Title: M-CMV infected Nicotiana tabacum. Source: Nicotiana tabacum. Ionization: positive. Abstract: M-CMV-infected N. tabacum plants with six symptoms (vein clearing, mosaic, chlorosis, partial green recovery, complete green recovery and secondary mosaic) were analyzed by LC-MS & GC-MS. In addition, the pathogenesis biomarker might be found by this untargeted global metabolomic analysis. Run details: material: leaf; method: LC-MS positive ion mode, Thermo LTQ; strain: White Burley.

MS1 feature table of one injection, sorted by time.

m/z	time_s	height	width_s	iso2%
731.8	315	1.6e4	6	-
382.4	315	1.5e4	5	-
644.4	315	1.5e4	6	-
617.8	315	1.4e4	3	-
385.4	315	1.4e4	8	-
850.7	315	1.3e4	5	-
424.8	315	1.3e4	4	-
986.7	315	1.2e4	2	-
837.7	315	1.2e4	2	-
539.5	315	1.0e4	6	-
391.3	315	3.6e4	11	-
905.3	315	3.1e4	6	-
269.3	315	2.5e4	5	-
411.4	315	1.4e4	3	-
364.0	315	1.2e4	3	-
396.3	315	1.1e4	4	-
299.3	316	3.0e4	2	-
300.6	316	2.0e4	3	-
705.7	316	1.9e4	3	-
488.3	316	1.2e4	3	-
461.6	316	1.1e4	4	-
214.2	316	1.0e4	8	-
276.3	316	2.1e4	9	-
697.3	316	2.0e4	4	-
878.3	316	1.8e4	3	-
308.3	316	1.8e4	3	-
926.7	316	1.7e4	6	-
993.7	316	1.6e4	2	-
681.4	316	1.5e4	3	-
933.9	316	1.5e4	5	-
390.2	316	1.2e4	2	-
852.9	316	1.1e4	5	-
664.0	316	1.1e4	5	-
627.5	316	1.1e4	3	-
492.4	316	1.0e4	8	-
679.7	316	1.0e4	8	-
904.7	316	3.7e4	2	-
262.1	316	2.9e4	4	-
118.5	316	2.7e4	3	-
853.8	316	2.7e4	6	-
